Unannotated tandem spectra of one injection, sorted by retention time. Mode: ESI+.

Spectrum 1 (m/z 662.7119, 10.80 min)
s 20-100%	336.020,449.075,549.171
m 5-20%	218.024,337.002,354.023,550.173
w 0-5%	338.043,450.145,551.202

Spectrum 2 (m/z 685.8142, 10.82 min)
s 20-100%	640.306,641.289
m 5-20%	196.044,214.002
w 0-5%	427.063,527.187,612.345,640.932

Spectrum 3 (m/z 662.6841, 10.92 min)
s 20-100%	336.039,336.977,449.080,549.189,550.147
m 5-20%	217.999,350.006,354.005,450.077,577.226

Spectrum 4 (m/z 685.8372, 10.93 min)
s 20-100%	640.302,641.300
m 5-20%	196.047,213.994,427.093,639.966
w 0-5%	444.825,527.120,612.187

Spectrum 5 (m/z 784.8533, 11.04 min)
s 20-100%	244.004,261.987,523.144
m 5-20%	233.976,245.115,263.007,361.977,541.138,623.212,756.343

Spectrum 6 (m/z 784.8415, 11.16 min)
s 20-100%	243.991,261.993
m 5-20%	233.994,245.037,262.983,361.999,523.100,541.124,623.240,756.283

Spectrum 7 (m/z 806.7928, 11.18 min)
s 20-100%	384.015,385.025,545.168,645.260,646.218
m 5-20%	265.990,402.009,546.146,647.231,786.379

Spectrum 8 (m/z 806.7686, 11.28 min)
s 20-100%	383.992,545.135,645.236,646.193
m 5-20%	265.964,283.956,385.000,402.022,546.151,647.250

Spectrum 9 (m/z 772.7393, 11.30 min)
s 20-100%	350.029,383.985,384.977,511.098,611.265,612.281,645.242
m 5-20%	512.105,545.058,646.215

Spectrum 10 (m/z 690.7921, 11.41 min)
s 20-100%	350.036,364.033,463.125,577.264,578.238
m 5-20%	232.045,351.070,365.048,368.070,477.167

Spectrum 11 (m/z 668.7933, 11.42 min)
s 20-100%	195.981,210.040,214.021,228.018,441.089,555.242
m 5-20%	442.079,455.093,556.212,640.351

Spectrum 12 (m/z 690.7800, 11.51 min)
s 20-100%	350.024,364.043,463.119,577.246,578.233
m 5-20%	232.017,350.997,365.062,368.014,477.104

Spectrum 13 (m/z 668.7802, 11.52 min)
s 20-100%	196.037,210.052,214.014,228.026,441.087,555.233
m 5-20%	211.061,455.076,556.251,640.303

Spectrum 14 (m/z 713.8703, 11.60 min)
s 20-100%	668.383,669.298
m 5-20%	210.080,228.071
w 0-5%	214.032,441.124,555.261,640.497

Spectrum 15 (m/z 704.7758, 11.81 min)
s 20-100%	364.052,365.021,477.144,591.269,592.253
m 5-20%	232.060,350.028,382.042,478.115,577.224

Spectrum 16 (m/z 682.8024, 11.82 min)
s 20-100%	210.048,228.034,569.235
m 5-20%	211.021,224.067,455.134,456.055,570.228,654.336
w 0-5%	655.412

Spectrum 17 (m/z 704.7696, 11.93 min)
s 20-100%	364.018,365.034,477.166,591.258,592.299
m 5-20%	231.999,382.075,478.141
w 0-5%	250.029,366.028

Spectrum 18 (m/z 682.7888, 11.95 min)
s 20-100%	210.035,228.020,455.104,569.259
m 5-20%	200.007,211.019,229.028,456.049,570.274,654.378

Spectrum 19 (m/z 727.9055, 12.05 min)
s 20-100%	682.385,683.298
m 5-20%	210.052,228.038
w 0-5%	211.021,455.150,473.057,569.266,654.439,681.819

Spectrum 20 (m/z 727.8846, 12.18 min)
s 20-100%	682.394,683.321
m 5-20%	210.050,228.049
w 0-5%	455.203,473.080,569.319,654.391

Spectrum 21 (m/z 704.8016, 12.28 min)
s 20-100%	364.014,477.101,591.247,592.289
m 5-20%	231.975,365.025,382.025,478.136
w 0-5%	233.005,366.002

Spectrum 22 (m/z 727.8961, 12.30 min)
s 20-100%	682.361,683.320
m 5-20%	210.070,228.064
w 0-5%	455.100,569.339,654.233

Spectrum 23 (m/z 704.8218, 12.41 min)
s 20-100%	364.060,365.044,477.141,591.267,592.291
m 5-20%	232.068,382.073,478.129
w 0-5%	366.040,593.266

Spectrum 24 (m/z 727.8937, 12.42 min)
s 20-100%	682.383,683.303
m 5-20%	210.092,228.076,455.117
w 0-5%	569.275,654.366

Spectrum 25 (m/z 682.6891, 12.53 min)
s 20-100%	210.055,228.033,455.107,569.255
m 5-20%	211.092,229.057,456.048,570.251,654.410
w 0-5%	200.062

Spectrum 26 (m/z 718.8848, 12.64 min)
s 20-100%	364.029,378.063,491.163,591.293,605.305,606.286
m 5-20%	232.014,365.054,379.050,477.098

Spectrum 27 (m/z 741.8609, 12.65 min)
s 20-100%	696.420,697.339
m 5-20%	210.084,224.073,228.048
w 0-5%	242.083,469.198,487.114,583.307,668.388

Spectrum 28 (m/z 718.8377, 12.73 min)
s 20-100%	364.031,378.047,491.120,591.292,605.297,606.255
m 5-20%	232.008,365.029,477.162,492.152

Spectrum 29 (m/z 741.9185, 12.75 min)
s 20-100%	696.411,697.322
m 5-20%	210.069,224.104,228.031
w 0-5%	242.105,469.162,583.276,584.336,695.697

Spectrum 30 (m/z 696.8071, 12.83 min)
s 20-100%	210.065,224.031,228.043,242.056,469.132,583.261
m 5-20%	225.059,569.230,584.284,668.405

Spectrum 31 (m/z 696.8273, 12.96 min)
s 20-100%	210.005,224.048,228.030,242.020,469.096,569.235,583.236
m 5-20%	455.054,570.210,668.410

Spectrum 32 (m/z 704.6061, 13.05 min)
s 20-100%	364.027,477.099,591.268
m 5-20%	232.006,365.032,382.041,478.139,592.240
w 0-5%	249.986,683.605

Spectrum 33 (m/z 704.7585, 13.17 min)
s 20-100%	364.051,365.045,477.138,591.261,592.241
m 5-20%	232.035,382.005,478.120
w 0-5%	249.993,593.166

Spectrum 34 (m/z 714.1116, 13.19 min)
s 20-100%	696.394,697.390
m 5-20%	668.413,669.359
w 0-5%	210.041

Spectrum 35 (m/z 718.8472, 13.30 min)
s 20-100%	364.053,378.064,491.140,591.272,605.291
m 5-20%	232.019,365.055,477.122,592.260,606.271

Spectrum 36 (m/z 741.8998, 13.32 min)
s 20-100%	696.383,697.344
m 5-20%	210.021,224.067,228.024
w 0-5%	242.047,469.145,668.370

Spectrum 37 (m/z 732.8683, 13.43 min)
s 20-100%	364.027,378.048,491.171,605.297,619.313
m 5-20%	246.048,365.022,379.059,505.160,606.347

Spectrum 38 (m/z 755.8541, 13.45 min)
s 20-100%	710.423,711.364
m 5-20%	224.054,242.049
w 0-5%	210.037,228.010,487.109,583.290,584.289,682.246

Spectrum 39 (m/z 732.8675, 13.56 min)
s 20-100%	364.055,378.101,379.059,491.172,605.315,606.309,619.341
m 5-20%	246.046,505.224,620.331

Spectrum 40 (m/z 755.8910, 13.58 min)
s 20-100%	224.106,710.406,711.336
m 5-20%	242.086
w 0-5%	210.077,225.085,228.074,487.154,583.359,682.443

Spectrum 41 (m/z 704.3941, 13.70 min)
s 20-100%	364.008,365.022,477.095,591.246
m 5-20%	231.997,382.041,592.274
w 0-5%	233.050,478.105,593.260

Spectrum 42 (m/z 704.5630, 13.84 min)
s 20-100%	364.019,477.150,591.285
m 5-20%	231.998,250.027,365.049,382.043,478.086,592.259,593.333

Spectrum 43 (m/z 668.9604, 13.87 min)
s 20-100%	210.042,283.198,311.199,312.264,331.033,403.864,419.160,471.084,527.336,623.107

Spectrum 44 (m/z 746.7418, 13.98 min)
s 20-100%	378.032,379.083,619.340,620.319
m 5-20%	246.018,247.001,504.958,505.219,506.169,668.324

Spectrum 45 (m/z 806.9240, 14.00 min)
s 20-100%	383.986,385.002,545.123,645.251,646.306,724.420
m 5-20%	265.987,402.047,546.152,725.410

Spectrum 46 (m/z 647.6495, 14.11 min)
s 20-100%	262.997,418.979,513.198,645.443
m 5-20%	233.057,475.234,477.222,514.100,519.219,559.223

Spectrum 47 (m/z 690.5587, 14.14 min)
s 20-100%	350.004,351.046,364.045,463.051,577.229,578.212
m 5-20%	232.034,464.130,477.122,579.267

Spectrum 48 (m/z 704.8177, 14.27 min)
s 20-100%	364.039,477.096,591.267
m 5-20%	232.034,365.031,381.999,478.142,592.262,593.320
w 0-5%	350.031

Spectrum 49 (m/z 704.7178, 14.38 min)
s 20-100%	364.040,477.110,591.288
m 5-20%	232.019,365.085,478.077,592.298
w 0-5%	366.078,382.006,593.262

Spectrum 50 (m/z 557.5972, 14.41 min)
s 20-100%	283.111,298.237,299.233,371.044,393.866,418.158,475.027,525.241,537.384,539.152

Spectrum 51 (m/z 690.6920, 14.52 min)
s 20-100%	349.983,364.041,463.112,577.212,578.240
m 5-20%	231.998,351.001,365.064,394.115,477.099

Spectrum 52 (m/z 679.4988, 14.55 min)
s 20-100%	321.028,323.091,377.074,379.147,564.180,677.387
m 5-20%	350.011,482.138,565.210,647.366

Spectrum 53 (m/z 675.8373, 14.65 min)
s 20-100%	336.066,350.027,388.975,418.965,541.217,563.202,657.437
m 5-20%	389.884,564.194,614.279

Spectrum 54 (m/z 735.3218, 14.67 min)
s 20-100%	385.110,501.234,502.263,519.175,520.204,652.934,653.387,654.285
m 5-20%	464.991,655.399

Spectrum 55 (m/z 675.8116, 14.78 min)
s 20-100%	335.022,335.970,349.983,563.185,564.136,673.547
m 5-20%	337.031,463.007,489.220,541.235

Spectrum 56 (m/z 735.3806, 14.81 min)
s 20-100%	653.334,654.337
m 5-20%	385.090,501.200,519.006,615.368,655.426,732.457
w 0-5%	620.256,652.748

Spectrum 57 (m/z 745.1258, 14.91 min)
s 20-100%	663.422,664.393,675.399
m 5-20%	607.298,608.340,665.437,676.374
w 0-5%	609.350,666.457,697.235

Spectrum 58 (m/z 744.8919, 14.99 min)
s 20-100%	663.410,664.385
m 5-20%	607.262,609.501,665.325
w 0-5%	607.460,608.147,608.327,664.004,666.386

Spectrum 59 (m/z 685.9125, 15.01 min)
s 20-100%	502.428,515.179,615.316,640.239,668.334,668.510
m 5-20%	422.116,429.273,597.247,641.450

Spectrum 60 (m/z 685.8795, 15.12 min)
s 20-100%	210.056,615.245,615.476,616.504,640.310,668.352,683.404
m 5-20%	539.928,617.387,682.680

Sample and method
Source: Fungi
Mass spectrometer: amaZon X
Study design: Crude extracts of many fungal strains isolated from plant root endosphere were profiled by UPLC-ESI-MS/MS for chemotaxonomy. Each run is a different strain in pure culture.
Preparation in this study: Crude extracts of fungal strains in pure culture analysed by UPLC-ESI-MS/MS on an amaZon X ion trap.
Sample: setting: root endosphere isolate; method: UPLC-ESI-MS/MS, amaZon X; material: crude extract of pure fungal culture
Data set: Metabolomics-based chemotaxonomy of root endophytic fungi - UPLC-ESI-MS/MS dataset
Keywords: Endophytes, Fungi
